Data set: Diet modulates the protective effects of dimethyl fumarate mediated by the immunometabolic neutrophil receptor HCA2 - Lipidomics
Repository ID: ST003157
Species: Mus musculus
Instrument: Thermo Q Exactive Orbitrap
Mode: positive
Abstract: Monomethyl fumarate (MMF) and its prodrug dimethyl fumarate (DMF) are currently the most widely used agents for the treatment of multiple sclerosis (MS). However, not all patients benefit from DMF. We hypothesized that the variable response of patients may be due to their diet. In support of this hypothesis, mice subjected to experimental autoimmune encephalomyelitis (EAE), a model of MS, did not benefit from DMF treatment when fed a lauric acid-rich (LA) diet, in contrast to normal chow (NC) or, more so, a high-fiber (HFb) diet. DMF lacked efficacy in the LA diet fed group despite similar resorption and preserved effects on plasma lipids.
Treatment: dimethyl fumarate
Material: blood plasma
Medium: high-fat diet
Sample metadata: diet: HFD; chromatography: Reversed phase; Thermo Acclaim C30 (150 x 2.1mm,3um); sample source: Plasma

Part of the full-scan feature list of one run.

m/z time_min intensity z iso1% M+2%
886.594 13.72 3.6e5 1 49 -
1108.568 13.72 3.3e5 1 60 25
814.571 13.72 3.3e5 1 52 27
772.588 13.72 2.9e5 - - -
894.576 13.72 2.5e5 - - -
864.612 13.72 2.3e5 1 60 -
908.577 13.72 2.2e5 1 60 -
1176.555 13.72 2.0e5 1 53 -
904.603 13.76 3.0e6 1 56 15
852.647 13.76 1.9e6 1 49 15
565.568 13.76 1.8e6 1 39 8
810.639 13.76 1.3e6 - - -
587.550 13.76 1.0e6 1 42 -
665.588 13.76 7.2e5 1 50 11
921.594 13.76 5.2e5 1 54 18
761.655 13.76 4.6e5 1 45 -
814.555 13.76 4.6e5 1 42 19
881.641 13.76 3.1e5 1 56 -
796.587 13.76 2.8e5 1 54 -
802.577 13.79 8.3e5 1 44 -
874.630 13.79 2.9e5 - - -
718.576 13.79 2.5e5 1 46 -
846.638 13.84 6.2e6 1 52 -
831.696 13.84 2.4e6 1 51 14
868.620 13.84 1.4e6 1 52 -
639.572 13.84 9.8e5 1 49 -
853.680 13.84 5.6e5 1 43 -
860.578 13.84 5.1e5 1 54 -
855.623 13.84 5.0e5 1 52 -
882.561 13.84 3.6e5 1 62 -
821.651 13.88 1.0e7 1 50 14
889.640 13.88 1.5e6 1 50 -
805.638 13.88 7.2e5 1 34 -
756.592 13.88 6.0e5 1 45 -
730.612 13.88 4.5e5 1 45 12
957.628 13.88 4.3e5 1 58 24
764.642 13.88 4.1e5 1 50 -
782.656 13.88 3.1e5 - - -
1025.616 13.88 2.9e5 1 60 -
1176.245 13.88 2.0e5 - - -
602.588 13.88 1.9e5 - - -
1492.889 13.94 7.2e6 1 84 39
1487.934 13.94 5.9e6 1 81 38
1514.870 13.94 1.4e6 1 99 44
768.930 13.94 1.2e6 2 79 -
835.667 13.94 9.1e5 1 41 -
1582.859 13.94 7.3e5 1 73 34
964.731 13.94 6.4e5 1 51 -
986.717 13.94 5.1e5 1 63 -
1515.371 13.94 4.7e5 2 289 -
1452.895 13.94 3.8e5 1 86 74
1168.263 13.94 2.8e5 2 143 -
1599.848 13.94 2.7e5 1 72 43
1503.875 13.94 2.6e5 2 164 -
429.373 13.94 2.2e5 - - -
1650.848 13.94 2.0e5 1 70 -
813.685 13.97 3.0e6 - - -
844.688 13.97 6.9e5 1 53 -
682.636 13.97 6.7e5 1 53 -
944.713 13.97 3.9e5 1 56 -
634.575 13.97 2.5e5 - - -
667.528 14.01 2.2e6 1 43 -
662.573 14.01 4.7e5 - - -
918.696 14.01 4.3e5 1 62 -
815.690 14.01 3.3e5 - - -
645.547 14.01 3.2e5 1 51 -
691.532 14.01 2.4e5 - - -
970.728 14.01 2.3e5 1 66 -
780.592 14.06 4.3e6 1 51 10
776.619 14.06 4.0e6 1 48 11
805.681 14.06 2.0e6 1 45 13
874.669 14.06 1.4e6 1 57 -
830.607 14.06 9.8e5 1 56 -
629.513 14.06 7.2e5 1 36 -
1010.724 14.06 7.1e5 1 68 34
798.600 14.06 5.7e5 1 50 -
756.627 14.06 5.3e5 1 45 -
896.652 14.06 3.3e5 1 43 -
591.572 14.06 3.1e5 1 44 -
655.529 14.06 2.5e5 1 44 -
693.545 14.10 3.1e6 1 46 14
829.683 14.10 8.8e5 1 48 -
802.578 14.10 8.7e5 1 56 -
688.589 14.10 8.3e5 1 53 15
824.558 14.10 6.8e5 1 48 -
671.562 14.10 5.6e5 1 49 -
709.518 14.10 3.1e5 1 49 -
892.544 14.10 3.0e5 1 55 -
653.552 14.10 2.7e5 1 43 -
960.532 14.10 2.4e5 1 40 -
1502.935 14.10 2.3e5 1 85 -
533.457 14.10 2.2e5 1 42 -
1519.963 14.10 2.2e5 1 97 -
667.604 14.10 2.2e5 1 48 -
826.660 14.14 1.2e6 1 53 -
768.592 14.14 7.5e5 1 42 -
863.628 14.18 7.0e5 - - -
656.620 14.18 5.4e5 1 48 -
931.613 14.18 2.9e5 1 53 -
999.601 14.18 2.3e5 1 47 -
